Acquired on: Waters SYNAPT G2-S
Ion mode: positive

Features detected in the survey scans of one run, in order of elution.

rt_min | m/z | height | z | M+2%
7.16 | 1039.899 | 7.2e2 | 2 | -
7.16 | 1100.595 | 7.1e2 | - | -
7.16 | 1097.774 | 7.1e2 | - | -
7.16 | 1169.511 | 6.2e2 | - | -
7.16 | 1101.070 | 4.9e2 | - | -
7.16 | 1169.631 | 4.5e2 | - | -
7.18 | 1101.311 | 6.6e2 | - | -
7.19 | 376.259 | 6.0e3 | - | -
7.19 | 423.234 | 7.1e2 | - | -
7.19 | 439.208 | 3.9e2 | - | -
7.19 | 1169.435 | 3.8e2 | - | -
7.21 | 1039.506 | 6.7e2 | - | -
7.21 | 1040.458 | 6.5e2 | - | -
7.21 | 1170.705 | 4.7e2 | - | -
7.21 | 1181.711 | 4.5e2 | - | -
7.21 | 235.167 | 3.8e2 | - | -
7.24 | 1166.274 | 7.6e2 | - | -
7.29 | 368.149 | 4.3e3 | 1 | -
7.29 | 330.173 | 6.2e2 | - | -
7.29 | 344.152 | 5.2e2 | - | -
7.29 | 444.148 | 4.2e2 | - | -
7.31 | 179.143 | 6.8e3 | 1 | -
7.31 | 390.131 | 1.1e3 | 1 | -
7.31 | 406.105 | 6.0e2 | - | -
7.31 | 221.153 | 5.4e2 | - | -
7.31 | 444.144 | 4.8e2 | - | -
7.32 | 384.116 | 2.7e3 | 1 | -
7.34 | 357.206 | 1.9e3 | - | -
7.34 | 336.250 | 4.7e2 | - | -
7.34 | 769.303 | 4.3e2 | - | -
7.38 | 1107.539 | 7.1e2 | 1 | -
7.38 | 293.171 | 3.8e2 | - | -
7.39 | 453.167 | 7.8e3 | - | -
7.39 | 119.085 | 1.5e3 | - | -
7.41 | 275.092 | 5.0e2 | - | -
7.44 | 348.326 | 6.1e2 | - | -
7.46 | 219.138 | 4.4e2 | - | -
7.48 | 1106.539 | 1.2e3 | 1 | -
7.48 | 337.199 | 7.8e2 | - | -
7.50 | 329.316 | 1.6e3 | - | -
7.51 | 268.263 | 4.9e3 | 1 | -
7.51 | 337.236 | 3.9e2 | - | -
7.53 | 346.311 | 9.6e2 | - | -
7.56 | 149.060 | 1.5e3 | - | -
7.56 | 350.254 | 8.4e2 | - | -
7.58 | 307.188 | 1.5e3 | 1 | -
7.58 | 975.490 | 5.6e2 | - | -
7.61 | 323.161 | 4.6e2 | - | -
7.63 | 175.133 | 5.3e3 | - | -
7.63 | 103.075 | 5.3e3 | - | -
7.63 | 359.239 | 1.5e3 | - | -
7.64 | 375.214 | 8.1e2 | - | -
7.64 | 228.269 | 4.1e2 | - | -
7.75 | 357.169 | 4.2e2 | - | -
7.76 | 823.313 | 3.5e3 | 1 | -
7.76 | 839.289 | 2.5e3 | 1 | 19
7.76 | 818.359 | 1.8e3 | - | -
7.76 | 494.323 | 1.3e3 | - | -
7.80 | 979.451 | 9.3e2 | - | -
7.83 | 329.208 | 3.8e2 | - | -
7.84 | 974.496 | 5.7e3 | 1 | -
7.88 | 321.204 | 3.8e2 | - | -
7.90 | 976.502 | 1.0e3 | 1 | -
7.90 | 980.454 | 5.9e2 | - | -
7.90 | 439.357 | 4.4e2 | - | -
7.91 | 337.104 | 4.2e2 | - | -
7.93 | 478.292 | 4.4e3 | - | -
7.93 | 544.338 | 7.3e2 | - | -
7.93 | 790.587 | 6.5e2 | 1 | -
7.96 | 995.422 | 3.9e2 | 1 | -
8.00 | 212.237 | 6.9e2 | - | -
8.00 | 979.459 | 6.4e2 | - | -
8.02 | 318.240 | 1.3e3 | - | -
8.02 | 413.267 | 1.0e3 | - | -
8.02 | 119.085 | 5.6e2 | - | -
8.02 | 413.136 | 4.3e2 | 1 | -
8.03 | 688.477 | 4.9e2 | - | -
8.05 | 296.294 | 2.1e3 | - | -
8.10 | 163.075 | 8.3e2 | - | -
8.11 | 240.269 | 3.8e3 | - | -
8.11 | 381.110 | 2.1e3 | 1 | -
8.11 | 105.033 | 4.7e2 | - | -
8.13 | 608.402 | 2.9e3 | - | -
8.13 | 283.262 | 1.6e3 | - | -
8.13 | 335.219 | 1.1e3 | 1 | -
8.13 | 577.203 | 8.5e2 | - | -
8.13 | 565.397 | 4.4e2 | - | -
8.13 | 521.326 | 4.2e2 | - | -
8.13 | 351.193 | 4.0e2 | - | -
8.15 | 286.311 | 2.2e3 | 1 | -
8.15 | 313.236 | 8.3e2 | - | -
8.16 | 732.509 | 4.2e3 | 1 | 12
8.16 | 454.293 | 2.5e3 | - | -
8.16 | 776.536 | 2.3e3 | 1 | 14
8.16 | 429.283 | 1.4e3 | - | -
8.16 | 820.561 | 9.1e2 | 1 | -
8.16 | 864.587 | 5.1e2 | 1 | -
8.18 | 688.483 | 6.7e3 | 1 | 10
8.18 | 518.322 | 5.5e3 | - | -
8.18 | 473.308 | 5.1e3 | 1 | -
8.18 | 395.206 | 4.7e3 | - | -
8.18 | 484.254 | 2.7e3 | - | -
8.18 | 534.297 | 2.4e3 | - | -
8.18 | 489.283 | 1.9e3 | 1 | -
8.18 | 451.324 | 1.5e3 | 1 | -
8.18 | 665.385 | 1.2e3 | 1 | 18
8.18 | 467.228 | 1.1e3 | - | -
8.18 | 777.536 | 9.8e2 | 1 | -
8.18 | 709.408 | 9.4e2 | 1 | -
8.18 | 445.257 | 7.3e2 | - | -
8.18 | 753.441 | 6.4e2 | 1 | -
8.20 | 227.201 | 3.6e3 | 1 | -
8.20 | 522.355 | 1.6e3 | - | -
8.20 | 149.024 | 1.6e3 | - | -
8.20 | 400.342 | 9.2e2 | - | -
8.20 | 709.416 | 7.6e2 | 1 | -
8.20 | 671.456 | 6.7e2 | 1 | -
8.20 | 693.437 | 5.3e2 | - | -
8.20 | 962.411 | 5.1e2 | - | -
8.22 | 517.334 | 7.0e3 | 1 | -
8.22 | 556.405 | 6.6e3 | 1 | 5
8.22 | 495.352 | 4.8e3 | 1 | -
8.22 | 539.378 | 4.5e3 | 1 | 5
8.22 | 533.307 | 3.7e3 | 1 | -
8.22 | 577.333 | 2.7e3 | 1 | -
8.22 | 583.404 | 2.7e3 | 1 | -
8.22 | 512.378 | 2.4e3 | 1 | -
8.22 | 621.360 | 2.1e3 | - | -
8.22 | 627.431 | 1.2e3 | 1 | -
8.22 | 649.411 | 9.1e2 | 1 | -
8.22 | 277.215 | 6.6e2 | - | -
8.23 | 561.360 | 4.2e3 | 1 | -
8.23 | 605.387 | 2.3e3 | 1 | -
8.25 | 304.300 | 3.2e3 | 1 | -
8.25 | 978.391 | 4.5e2 | 1 | -
8.27 | 301.141 | 5.9e3 | - | -
8.27 | 428.374 | 9.8e2 | 1 | -
8.28 | 428.371 | 6.3e2 | 1 | -
8.30 | 365.134 | 4.5e2 | - | -
8.30 | 336.228 | 3.9e2 | - | -
8.34 | 504.341 | 2.2e3 | - | -
8.34 | 416.374 | 1.5e3 | - | -
8.36 | 358.368 | 1.7e3 | - | -
8.36 | 378.261 | 6.4e2 | - | -
8.36 | 793.589 | 4.2e2 | - | -
8.36 | 283.264 | 3.9e2 | - | -
8.38 | 369.385 | 9.5e2 | - | -
8.38 | 314.342 | 5.2e2 | - | -
8.40 | 702.501 | 7.9e2 | - | -
8.42 | 614.446 | 2.0e3 | - | -
8.42 | 658.473 | 8.0e2 | - | -
8.43 | 571.423 | 5.9e2 | - | -
8.43 | 975.503 | 4.9e2 | - | -
8.45 | 508.376 | 5.0e3 | - | -
8.45 | 227.201 | 3.7e3 | 1 | -
8.45 | 355.245 | 2.2e3 | - | -
8.45 | 415.247 | 4.9e2 | - | -
8.45 | 542.426 | 3.8e2 | - | -
8.47 | 575.100 | 2.1e3 | - | -
8.47 | 283.224 | 2.1e3 | - | -
8.47 | 766.530 | 5.0e2 | - | -
8.47 | 230.246 | 4.3e2 | - | -
8.48 | 268.300 | 1.7e3 | - | -
8.48 | 678.478 | 1.3e3 | 1 | -
8.48 | 342.372 | 7.1e2 | - | -
8.48 | 722.509 | 5.2e2 | 1 | -
8.50 | 634.451 | 2.0e3 | 1 | -
8.50 | 590.427 | 2.0e3 | 1 | -
8.50 | 313.213 | 1.4e3 | 1 | -
8.50 | 329.187 | 4.9e2 | - | -
8.52 | 590.424 | 2.7e3 | 1 | -
8.52 | 546.399 | 2.5e3 | 1 | -
8.52 | 311.295 | 1.1e3 | - | -
8.52 | 642.442 | 5.0e2 | - | -
8.54 | 502.373 | 2.0e3 | - | -
8.54 | 331.224 | 1.9e3 | 1 | -
8.54 | 375.251 | 1.2e3 | 1 | -
8.54 | 458.347 | 8.4e2 | - | -
8.54 | 608.389 | 7.9e2 | - | -
8.54 | 397.294 | 7.8e2 | - | -
8.54 | 391.223 | 4.7e2 | - | -
8.54 | 271.154 | 4.7e2 | - | -
8.55 | 227.127 | 5.0e2 | - | -
8.55 | 347.197 | 3.9e2 | - | -
8.57 | 369.346 | 7.1e2 | - | -
8.57 | 588.362 | 6.4e2 | 1 | -
8.57 | 428.373 | 6.4e2 | - | -
8.59 | 312.362 | 5.8e3 | 1 | -
8.59 | 350.267 | 1.6e3 | - | -
8.59 | 366.243 | 6.9e2 | - | -
8.60 | 400.376 | 2.2e3 | - | -
8.60 | 309.203 | 1.2e3 | - | -
8.63 | 363.250 | 1.5e3 | 1 | -
8.63 | 379.224 | 1.0e3 | - | -
8.63 | 282.280 | 1.0e3 | - | -
8.63 | 485.354 | 4.3e2 | - | -
8.65 | 793.597 | 9.3e2 | 1 | -
8.65 | 350.259 | 4.2e2 | - | -
8.67 | 297.241 | 1.9e3 | - | -
8.67 | 592.396 | 1.9e3 | 1 | -
8.67 | 383.363 | 4.9e2 | - | -
8.67 | 820.598 | 4.2e2 | - | -
8.67 | 702.530 | 3.9e2 | - | -
8.68 | 341.270 | 4.3e2 | - | -
8.70 | 732.545 | 1.6e3 | 1 | -
8.70 | 228.233 | 9.4e2 | - | -
8.72 | 644.493 | 4.0e3 | - | -
8.72 | 688.520 | 1.9e3 | - | -
8.72 | 554.390 | 4.3e2 | - | -
8.74 | 600.467 | 6.3e3 | - | -
8.75 | 556.441 | 8.4e3 | 1 | -
8.75 | 792.588 | 1.9e3 | - | -
8.75 | 495.389 | 1.5e3 | - | -
8.75 | 672.523 | 1.2e3 | - | -
8.75 | 562.325 | 1.1e3 | - | -
8.75 | 737.259 | 9.9e2 | - | -
8.75 | 465.377 | 5.0e2 | - | -
8.75 | 305.245 | 4.2e2 | - | -
8.77 | 407.336 | 6.3e3 | 1 | -
8.77 | 297.240 | 6.0e3 | 1 | -
8.77 | 451.362 | 4.6e3 | - | -
8.77 | 527.434 | 8.4e2 | - | -
8.77 | 571.464 | 5.3e2 | - | -
8.77 | 239.149 | 5.0e2 | - | -
8.79 | 341.266 | 3.5e3 | - | -
8.79 | 424.363 | 2.8e3 | - | -
8.79 | 319.284 | 2.8e3 | - | -
8.79 | 151.097 | 2.2e3 | - | -
8.79 | 357.241 | 1.7e3 | - | -
8.79 | 195.123 | 1.1e3 | - | -
8.79 | 133.086 | 1.0e3 | - | -
8.79 | 429.262 | 5.0e2 | - | -
8.79 | 378.329 | 4.2e2 | - | -
8.80 | 388.394 | 6.8e3 | 1 | -
8.80 | 530.366 | 4.5e2 | - | -
8.80 | 864.683 | 4.5e2 | - | -
8.82 | 374.303 | 1.1e3 | - | -
8.82 | 362.303 | 6.7e2 | - | -
8.82 | 565.384 | 4.5e2 | - | -
8.86 | 671.457 | 7.3e2 | - | -
8.87 | 842.582 | 5.1e2 | - | -
8.87 | 799.563 | 4.8e2 | - | -
8.87 | 442.317 | 4.6e2 | - | -
8.87 | 333.300 | 4.4e2 | - | -
8.87 | 794.600 | 4.4e2 | - | -
8.87 | 798.562 | 3.8e2 | - | -
8.90 | 397.378 | 1.9e3 | 1 | -
8.90 | 754.529 | 8.3e2 | 1 | -
8.90 | 443.219 | 7.4e2 | - | -
8.90 | 377.267 | 4.2e2 | - | -
8.92 | 730.566 | 1.3e3 | - | -
8.92 | 838.662 | 4.6e2 | - | -
8.92 | 812.571 | 4.4e2 | - | -
8.92 | 505.187 | 3.8e2 | - | -
8.94 | 340.393 | 1.4e3 | - | -
8.94 | 327.230 | 7.5e2 | - | -
8.94 | 768.551 | 4.8e2 | 1 | 34
8.94 | 533.307 | 3.9e2 | - | -
8.95 | 510.393 | 1.8e3 | - | -
8.95 | 790.588 | 1.2e3 | - | -
8.95 | 724.515 | 6.0e2 | - | -
8.95 | 834.614 | 5.8e2 | - | -
8.95 | 395.204 | 5.5e2 | - | -
8.95 | 725.523 | 4.5e2 | 1 | -
8.95 | 768.542 | 4.3e2 | 1 | -
8.97 | 311.256 | 4.7e3 | 1 | -
8.97 | 746.562 | 1.7e3 | 1 | -
8.97 | 680.494 | 1.1e3 | - | -
8.97 | 908.703 | 6.9e2 | 1 | -
8.97 | 636.468 | 5.9e2 | - | -
8.97 | 386.400 | 5.1e2 | - | -
8.99 | 702.534 | 2.1e3 | 1 | 16
8.99 | 489.288 | 5.9e2 | - | -
9.00 | 614.483 | 3.2e3 | 1 | -
9.00 | 658.510 | 2.2e3 | 1 | -
9.00 | 443.217 | 8.1e2 | - | -
9.02 | 570.456 | 6.5e3 | 1 | -
9.02 | 256.264 | 2.2e3 | - | -
9.02 | 411.395 | 5.6e2 | - | -
9.04 | 526.430 | 7.6e3 | 1 | -
9.04 | 482.405 | 6.8e3 | 1 | -
9.04 | 509.404 | 7.9e2 | - | -
9.04 | 489.209 | 7.8e2 | 1 | -
9.04 | 549.413 | 6.8e2 | - | -
9.04 | 539.378 | 5.5e2 | - | -
9.04 | 473.308 | 5.2e2 | - | -
9.04 | 353.209 | 4.7e2 | - | -
9.04 | 195.125 | 4.5e2 | - | -
9.06 | 421.352 | 7.6e3 | 1 | -
9.06 | 438.378 | 5.0e3 | 1 | -
9.06 | 311.255 | 3.2e3 | - | -
9.06 | 355.282 | 2.5e3 | - | -
9.06 | 333.300 | 2.2e3 | - | -
9.06 | 171.138 | 1.7e3 | - | -
9.06 | 371.256 | 1.4e3 | - | -
9.06 | 151.096 | 1.4e3 | - | -
9.06 | 441.262 | 1.0e3 | - | -
9.06 | 415.281 | 8.3e2 | - | -
9.06 | 459.307 | 7.8e2 | - | -
9.06 | 239.148 | 4.9e2 | - | -
9.06 | 645.456 | 4.8e2 | - | -
9.06 | 437.286 | 4.1e2 | - | -
9.06 | 468.392 | 3.9e2 | - | -
9.07 | 270.279 | 4.8e3 | - | -
9.07 | 554.427 | 4.4e2 | - | -
9.09 | 788.609 | 1.0e3 | 1 | -
9.09 | 282.279 | 1.0e3 | - | -
9.11 | 792.590 | 5.2e3 | 1 | 14
9.11 | 864.677 | 1.4e3 | - | -
9.11 | 311.126 | 9.9e2 | - | -
9.11 | 594.412 | 8.1e2 | - | -
9.11 | 429.260 | 6.0e2 | - | -
9.11 | 818.598 | 5.2e2 | 1 | -
9.11 | 327.253 | 5.1e2 | - | -
9.11 | 399.251 | 4.0e2 | - | -
9.11 | 325.212 | 4.0e2 | - | -
9.12 | 327.100 | 8.1e2 | - | -
9.12 | 236.167 | 6.4e2 | - | -
9.12 | 343.074 | 5.9e2 | - | -
9.12 | 818.605 | 5.7e2 | 1 | -
9.12 | 495.353 | 5.4e2 | - | -
9.12 | 815.569 | 3.8e2 | - | -
9.14 | 451.302 | 8.1e2 | - | -
9.14 | 607.459 | 6.4e2 | - | -
9.17 | 814.579 | 7.5e2 | - | -
9.17 | 516.425 | 5.9e2 | - | -
9.17 | 422.350 | 4.9e2 | - | -
9.17 | 550.344 | 4.5e2 | - | -
9.17 | 469.329 | 4.3e2 | - | -
9.19 | 325.272 | 2.3e3 | 1 | -
9.19 | 821.659 | 6.8e2 | - | -
9.19 | 865.676 | 6.8e2 | 1 | -
9.19 | 457.292 | 5.0e2 | - | -
9.20 | 788.570 | 1.1e3 | 1 | -
9.22 | 551.629 | 9.2e2 | - | -
9.22 | 761.589 | 6.6e2 | - | -
9.22 | 750.608 | 4.4e2 | - | -
9.22 | 877.628 | 4.0e2 | - | -
9.24 | 656.493 | 2.4e3 | 1 | -
9.24 | 700.519 | 2.4e3 | 1 | -
9.24 | 716.550 | 2.2e3 | 1 | 13
9.24 | 744.546 | 1.9e3 | 1 | 26
9.24 | 381.276 | 1.2e3 | - | -
9.24 | 760.572 | 1.1e3 | - | -
9.24 | 846.650 | 1.1e3 | 1 | -
9.24 | 441.318 | 6.3e2 | - | -
9.24 | 946.665 | 4.3e2 | 1 | -
9.24 | 721.448 | 3.9e2 | - | -
9.26 | 672.524 | 3.9e3 | 1 | -
9.26 | 820.651 | 1.4e3 | - | -
9.26 | 425.410 | 1.3e3 | 1 | -
9.26 | 529.371 | 1.1e3 | - | -
9.26 | 902.638 | 9.8e2 | 1 | -
9.26 | 489.206 | 6.2e2 | - | -
9.26 | 545.342 | 4.9e2 | - | -
9.26 | 677.423 | 4.2e2 | 1 | -
9.27 | 368.425 | 6.1e3 | 1 | -
9.27 | 628.498 | 5.2e3 | 1 | -
9.27 | 814.588 | 3.8e3 | 1 | 18
9.27 | 858.614 | 2.2e3 | 1 | -
9.27 | 612.466 | 1.7e3 | 1 | -
9.27 | 551.414 | 1.1e3 | - | -
9.27 | 589.372 | 9.9e2 | - | -
9.27 | 568.444 | 9.5e2 | 1 | -
9.27 | 573.396 | 9.3e2 | - | -
9.27 | 595.441 | 6.7e2 | - | -
9.27 | 633.395 | 5.7e2 | - | -
9.27 | 617.422 | 4.9e2 | - | -
9.27 | 301.075 | 4.1e2 | - | -
9.29 | 726.535 | 7.3e3 | 1 | 8
9.29 | 770.561 | 5.9e3 | 1 | 13
9.29 | 540.446 | 5.8e3 | 1 | -
9.29 | 584.471 | 4.5e3 | 1 | -
9.29 | 250.178 | 1.0e3 | - | -
9.29 | 361.365 | 6.2e2 | - | -
9.29 | 511.364 | 5.8e2 | - | -
9.29 | 266.172 | 5.7e2 | - | -
9.29 | 732.495 | 5.7e2 | - | -
9.29 | 522.381 | 5.3e2 | - | -
9.29 | 171.151 | 4.9e2 | - | -
9.29 | 835.515 | 4.4e2 | - | -
9.29 | 362.304 | 4.1e2 | - | -
9.31 | 682.509 | 7.3e3 | 1 | 7
9.31 | 496.420 | 6.6e3 | 1 | -
9.31 | 435.367 | 5.2e3 | - | -
9.31 | 452.394 | 3.0e3 | - | -
9.31 | 479.393 | 1.7e3 | - | -
9.31 | 511.359 | 1.5e3 | - | -
9.31 | 571.359 | 1.5e3 | 1 | 14
9.31 | 533.403 | 1.0e3 | 1 | -
9.31 | 550.428 | 1.0e3 | 1 | -
9.31 | 821.652 | 9.1e2 | 1 | -
9.31 | 747.465 | 8.8e2 | - | -
9.31 | 133.086 | 7.5e2 | - | -
9.31 | 791.490 | 5.9e2 | - | -
9.31 | 731.493 | 5.2e2 | - | -
9.31 | 753.538 | 4.4e2 | - | -
9.32 | 391.341 | 7.8e3 | - | -
9.32 | 638.483 | 6.3e3 | 1 | 10
9.32 | 599.413 | 3.2e3 | 1 | -
